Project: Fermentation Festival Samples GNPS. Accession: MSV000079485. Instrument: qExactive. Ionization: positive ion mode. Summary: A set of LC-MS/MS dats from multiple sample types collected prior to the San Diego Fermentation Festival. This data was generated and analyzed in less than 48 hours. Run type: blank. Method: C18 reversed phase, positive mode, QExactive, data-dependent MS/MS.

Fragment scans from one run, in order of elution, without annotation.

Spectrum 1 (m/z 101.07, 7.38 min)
BEGIN PEAKS
(101.060;307)
(101.071;999)
(101.079;686)
END PEAKS

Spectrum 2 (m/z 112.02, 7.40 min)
BEGIN PEAKS
(100.957;999)
(104.952;274)
(107.013;589)
END PEAKS

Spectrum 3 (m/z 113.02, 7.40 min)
BEGIN PEAKS
(102.955;999)
END PEAKS

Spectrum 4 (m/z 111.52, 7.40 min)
BEGIN PEAKS
(100.957;999)
(102.957;515)
END PEAKS

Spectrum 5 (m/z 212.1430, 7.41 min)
BEGIN PEAKS
(120.081;289)
(171.098;51)
(181.101;259)
(212.143;999)
END PEAKS

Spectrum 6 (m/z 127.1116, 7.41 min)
BEGIN PEAKS
(109.065;220)
(109.101;999)
(113.954;47)
(116.972;88)
(127.112;245)
END PEAKS

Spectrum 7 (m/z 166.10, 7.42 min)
BEGIN PEAKS
(115.964;88)
(124.087;999)
(125.071;86)
(138.081;63)
(142.967;142)
(166.097;508)
END PEAKS

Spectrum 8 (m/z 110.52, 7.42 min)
BEGIN PEAKS
(102.957;999)
END PEAKS

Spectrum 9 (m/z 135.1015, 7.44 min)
BEGIN PEAKS
(107.050;222)
(107.086;999)
(121.957;118)
END PEAKS

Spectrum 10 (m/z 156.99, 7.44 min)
BEGIN PEAKS
(115.964;999)
(133.975;154)
(139.112;33)
END PEAKS

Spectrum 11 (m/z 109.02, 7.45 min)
BEGIN PEAKS
(107.086;999)
END PEAKS

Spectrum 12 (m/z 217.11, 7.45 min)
BEGIN PEAKS
(101.060;79)
(111.044;551)
(129.070;174)
(141.174;35)
(155.070;999)
(173.081;885)
(199.097;148)
END PEAKS

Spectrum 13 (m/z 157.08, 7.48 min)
BEGIN PEAKS
(115.964;999)
(133.975;166)
(139.111;45)
(157.083;540)
END PEAKS

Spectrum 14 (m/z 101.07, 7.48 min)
BEGIN PEAKS
(101.060;344)
(101.071;999)
(101.079;651)
(101.108;35)
END PEAKS

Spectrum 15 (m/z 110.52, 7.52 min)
BEGIN PEAKS
(102.957;672)
(106.015;999)
END PEAKS

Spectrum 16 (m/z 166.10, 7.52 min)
BEGIN PEAKS
(115.964;142)
(124.087;999)
(125.071;93)
(138.081;76)
(142.967;145)
(166.097;522)
END PEAKS

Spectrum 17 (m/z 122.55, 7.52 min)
BEGIN PEAKS
(107.073;999)
END PEAKS

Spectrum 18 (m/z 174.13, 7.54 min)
BEGIN PEAKS
(118.065;80)
(132.081;106)
(134.096;62)
(146.096;556)
(174.128;999)
END PEAKS

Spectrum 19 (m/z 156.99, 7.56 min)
BEGIN PEAKS
(115.964;999)
(133.975;182)
(139.112;33)
END PEAKS

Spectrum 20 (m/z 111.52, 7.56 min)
BEGIN PEAKS
(100.957;999)
(102.957;345)
(104.952;385)
END PEAKS

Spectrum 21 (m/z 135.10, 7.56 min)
BEGIN PEAKS
(107.050;565)
(107.086;999)
END PEAKS

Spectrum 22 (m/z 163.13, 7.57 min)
BEGIN PEAKS
(105.034;999)
(107.070;54)
(116.095;40)
(116.967;48)
(117.070;63)
(121.065;61)
(121.957;56)
(135.080;64)
(139.982;93)
(145.065;359)
END PEAKS

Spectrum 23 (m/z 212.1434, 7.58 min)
BEGIN PEAKS
(120.081;138)
(138.831;63)
(171.099;72)
(181.101;105)
(212.143;999)
END PEAKS

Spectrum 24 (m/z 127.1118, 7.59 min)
BEGIN PEAKS
(109.065;248)
(109.101;999)
(116.972;63)
(127.112;268)
END PEAKS

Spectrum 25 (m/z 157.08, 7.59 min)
BEGIN PEAKS
(115.964;999)
(133.975;169)
(139.111;40)
(157.084;695)
END PEAKS

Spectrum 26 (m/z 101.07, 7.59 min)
BEGIN PEAKS
(101.061;298)
(101.071;999)
(101.079;584)
END PEAKS

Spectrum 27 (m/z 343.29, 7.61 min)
BEGIN PEAKS
(105.034;165)
(113.915;32)
(125.000;36)
(163.075;199)
(184.073;999)
(219.049;33)
(256.262;31)
(264.268;715)
END PEAKS

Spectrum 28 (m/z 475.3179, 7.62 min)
BEGIN PEAKS
(167.062;29)
(170.951;32)
(208.816;32)
(251.046;155)
(305.817;30)
(307.108;277)
(315.109;34)
(363.171;374)
(460.290;40)
(475.318;999)
END PEAKS

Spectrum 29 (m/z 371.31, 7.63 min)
BEGIN PEAKS
(101.060;510)
(111.044;861)
(129.055;999)
(147.065;443)
(285.009;92)
END PEAKS

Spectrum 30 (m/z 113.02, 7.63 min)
BEGIN PEAKS
(101.509;999)
END PEAKS

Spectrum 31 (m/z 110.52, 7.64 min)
BEGIN PEAKS
(106.910;999)
END PEAKS

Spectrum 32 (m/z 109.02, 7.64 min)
BEGIN PEAKS
(109.065;131)
(109.076;999)
(109.084;181)
(109.101;499)
END PEAKS

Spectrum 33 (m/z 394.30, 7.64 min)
BEGIN PEAKS
(149.023;88)
(150.027;58)
(151.028;112)
(278.325;48)
(322.035;53)
(394.298;999)
END PEAKS

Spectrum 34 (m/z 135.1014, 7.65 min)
BEGIN PEAKS
(107.049;291)
(107.086;999)
END PEAKS

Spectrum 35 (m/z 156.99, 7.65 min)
BEGIN PEAKS
(115.964;999)
(133.975;173)
END PEAKS

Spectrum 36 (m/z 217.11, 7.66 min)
BEGIN PEAKS
(101.060;54)
(101.875;50)
(111.044;635)
(111.116;49)
(129.055;211)
(129.070;87)
(155.070;999)
(173.081;985)
END PEAKS

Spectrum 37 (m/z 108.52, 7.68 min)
BEGIN PEAKS
(106.912;999)
END PEAKS

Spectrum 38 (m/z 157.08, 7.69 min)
BEGIN PEAKS
(115.964;999)
(133.975;185)
(157.084;664)
END PEAKS

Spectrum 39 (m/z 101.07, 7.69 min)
BEGIN PEAKS
(101.061;265)
(101.071;999)
(101.079;367)
END PEAKS

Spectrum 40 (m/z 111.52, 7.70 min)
BEGIN PEAKS
(100.957;999)
(102.957;850)
(104.952;372)
(106.016;211)
END PEAKS

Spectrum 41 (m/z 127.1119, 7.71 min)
BEGIN PEAKS
(109.065;274)
(109.076;52)
(109.101;999)
(127.112;121)
END PEAKS

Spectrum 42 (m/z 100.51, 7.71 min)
BEGIN PEAKS
(100.076;999)
(100.112;40)
(100.957;5)
END PEAKS

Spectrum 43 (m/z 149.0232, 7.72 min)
BEGIN PEAKS
(105.034;156)
(107.086;6)
(121.029;144)
(131.049;20)
(149.023;999)
END PEAKS

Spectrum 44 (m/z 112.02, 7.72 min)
BEGIN PEAKS
(100.957;999)
(104.952;295)
(107.013;175)
END PEAKS

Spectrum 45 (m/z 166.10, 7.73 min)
BEGIN PEAKS
(115.964;75)
(124.087;999)
(125.071;89)
(138.080;39)
(142.967;155)
(166.097;486)
END PEAKS

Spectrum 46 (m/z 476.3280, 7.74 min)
BEGIN PEAKS
(235.051;54)
(291.114;259)
(347.177;999)
(403.240;127)
END PEAKS

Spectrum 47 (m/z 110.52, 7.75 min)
BEGIN PEAKS
(102.956;999)
(106.015;840)
END PEAKS

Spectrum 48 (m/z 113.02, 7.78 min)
BEGIN PEAKS
(101.509;999)
END PEAKS

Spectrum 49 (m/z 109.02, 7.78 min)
BEGIN PEAKS
(109.065;150)
(109.076;999)
(109.084;176)
(109.101;304)
END PEAKS

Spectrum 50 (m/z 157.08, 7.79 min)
BEGIN PEAKS
(115.964;999)
(133.975;175)
(157.083;566)
END PEAKS

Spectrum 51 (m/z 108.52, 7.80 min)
BEGIN PEAKS
(108.081;999)
END PEAKS

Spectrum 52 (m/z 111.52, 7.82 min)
BEGIN PEAKS
(100.957;999)
(102.957;562)
(104.952;248)
END PEAKS

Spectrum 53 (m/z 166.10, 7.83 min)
BEGIN PEAKS
(115.964;92)
(124.087;999)
(125.071;90)
(138.081;69)
(142.967;131)
(166.097;518)
END PEAKS

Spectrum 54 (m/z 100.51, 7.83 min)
BEGIN PEAKS
(100.076;999)
(100.112;41)
(100.957;9)
END PEAKS

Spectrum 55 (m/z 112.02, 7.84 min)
BEGIN PEAKS
(100.957;999)
(104.952;529)
END PEAKS

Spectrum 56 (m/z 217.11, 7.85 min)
BEGIN PEAKS
(101.060;55)
(111.044;565)
(129.054;77)
(129.070;161)
(155.070;999)
(173.081;733)
(178.871;45)
(197.201;36)
END PEAKS

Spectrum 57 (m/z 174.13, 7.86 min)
BEGIN PEAKS
(118.065;72)
(132.081;127)
(134.096;40)
(146.096;667)
(174.127;999)
END PEAKS

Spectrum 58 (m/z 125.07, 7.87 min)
BEGIN PEAKS
(107.086;21)
(111.020;16)
(125.071;999)
END PEAKS

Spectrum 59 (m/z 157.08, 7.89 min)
BEGIN PEAKS
(115.964;999)
(133.975;148)
(157.084;604)
END PEAKS

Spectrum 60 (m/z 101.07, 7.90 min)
BEGIN PEAKS
(101.035;19)
(101.061;176)
(101.071;999)
(101.079;495)
(101.108;22)
(101.116;30)
END PEAKS

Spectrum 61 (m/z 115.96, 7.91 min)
BEGIN PEAKS
(115.965;380)
(116.017;108)
(116.071;75)
(116.082;88)
(116.107;477)
(116.144;999)
END PEAKS

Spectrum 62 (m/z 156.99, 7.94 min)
BEGIN PEAKS
(115.964;999)
(116.972;33)
(133.975;190)
END PEAKS

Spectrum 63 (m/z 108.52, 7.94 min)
BEGIN PEAKS
(106.594;999)
END PEAKS

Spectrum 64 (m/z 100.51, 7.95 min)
BEGIN PEAKS
(100.076;999)
(100.113;49)
(100.957;22)
END PEAKS

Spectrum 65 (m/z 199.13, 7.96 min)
BEGIN PEAKS
(100.076;452)
(111.117;480)
(158.154;44)
(181.157;38)
(199.131;999)
END PEAKS

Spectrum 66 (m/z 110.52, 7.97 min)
BEGIN PEAKS
(102.957;999)
END PEAKS

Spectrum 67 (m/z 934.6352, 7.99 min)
BEGIN PEAKS
(107.050;31)
(149.059;35)
(219.173;196)
(415.175;999)
(471.236;708)
(527.300;710)
(563.225;328)
(583.359;54)
(619.293;181)
(639.416;48)
(675.348;135)
(692.327;32)
(731.411;117)
(787.471;37)
END PEAKS

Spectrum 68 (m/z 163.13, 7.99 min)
BEGIN PEAKS
(101.096;61)
(105.034;999)
(107.071;75)
(123.080;51)
(145.065;298)
END PEAKS

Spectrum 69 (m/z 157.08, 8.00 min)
BEGIN PEAKS
(115.964;999)
(133.975;167)
(157.084;553)
END PEAKS

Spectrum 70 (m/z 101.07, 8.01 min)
BEGIN PEAKS
(101.071;999)
(101.079;314)
(101.108;34)
(101.115;25)
END PEAKS

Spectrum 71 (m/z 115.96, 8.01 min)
BEGIN PEAKS
(114.929;54)
(115.964;504)
(116.070;70)
(116.107;722)
(116.143;999)
END PEAKS

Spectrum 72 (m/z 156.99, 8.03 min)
BEGIN PEAKS
(115.964;999)
(133.975;195)
END PEAKS

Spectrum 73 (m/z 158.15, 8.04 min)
BEGIN PEAKS
(102.092;274)
(115.965;36)
(158.154;999)
END PEAKS

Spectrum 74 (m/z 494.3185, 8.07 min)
BEGIN PEAKS
(253.042;402)
(309.105;920)
(365.167;999)
(421.229;45)
END PEAKS

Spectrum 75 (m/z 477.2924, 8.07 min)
BEGIN PEAKS
(253.042;999)
(309.104;793)
(348.179;33)
(365.168;261)
END PEAKS

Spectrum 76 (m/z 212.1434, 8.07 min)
BEGIN PEAKS
(120.081;277)
(146.992;47)
(156.150;41)
(181.101;253)
(212.143;999)
END PEAKS

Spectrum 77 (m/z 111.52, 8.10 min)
BEGIN PEAKS
(100.014;236)
(100.957;999)
(102.957;577)
(104.952;250)
END PEAKS

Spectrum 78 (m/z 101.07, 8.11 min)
BEGIN PEAKS
(100.957;14)
(101.071;999)
(101.079;313)
(101.108;24)
END PEAKS

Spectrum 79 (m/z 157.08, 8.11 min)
BEGIN PEAKS
(115.964;999)
(133.975;181)
(157.084;611)
END PEAKS

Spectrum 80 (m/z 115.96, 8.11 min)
BEGIN PEAKS
(106.997;999)
END PEAKS

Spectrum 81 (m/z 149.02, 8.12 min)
BEGIN PEAKS
(105.034;182)
(111.044;7)
(121.028;157)
(121.101;8)
(121.966;14)
(149.023;999)
END PEAKS

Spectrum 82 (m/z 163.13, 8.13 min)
BEGIN PEAKS
(101.096;67)
(105.034;999)
(107.071;138)
(107.086;84)
(116.110;59)
(117.070;65)
(121.065;68)
(132.080;62)
(145.064;259)
END PEAKS

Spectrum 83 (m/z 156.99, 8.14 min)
BEGIN PEAKS
(115.964;999)
(116.972;32)
(133.975;200)
END PEAKS

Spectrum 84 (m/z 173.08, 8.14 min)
BEGIN PEAKS
(111.044;22)
(123.117;23)
(131.930;248)
(145.088;25)
(149.940;286)
(173.078;999)
END PEAKS

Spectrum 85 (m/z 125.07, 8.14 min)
BEGIN PEAKS
(107.061;36)
(107.086;15)
(125.071;999)
END PEAKS

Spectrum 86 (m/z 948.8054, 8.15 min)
BEGIN PEAKS
(197.011;154)
(213.007;288)
(214.986;315)
(229.001;999)
(232.996;153)
(240.984;141)
(247.011;242)
(254.963;222)
(254.999;196)
(267.089;157)
(281.105;210)
(325.076;286)
(601.485;659)
(769.672;658)
END PEAKS

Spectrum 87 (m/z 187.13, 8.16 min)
BEGIN PEAKS
(100.957;122)
(101.965;37)
(104.952;32)
(116.952;979)
(117.960;524)
(118.967;895)
(119.975;999)
(134.962;361)
(135.970;134)
(141.983;189)
(145.954;96)
(163.965;297)
(187.126;210)
END PEAKS

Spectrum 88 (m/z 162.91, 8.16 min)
BEGIN PEAKS
(101.097;61)
(105.034;999)
(107.071;248)
(117.070;70)
(123.079;66)
(145.064;178)
END PEAKS

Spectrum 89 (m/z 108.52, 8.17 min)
BEGIN PEAKS
(108.045;23)
(108.056;26)
(108.081;999)
END PEAKS

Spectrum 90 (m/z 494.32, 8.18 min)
BEGIN PEAKS
(253.042;466)
(309.105;919)
(318.791;58)
(336.803;80)
(365.167;999)
(421.228;61)
END PEAKS

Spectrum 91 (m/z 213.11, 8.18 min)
BEGIN PEAKS
(102.009;38)
(109.101;41)
(145.043;62)
(213.111;999)
END PEAKS
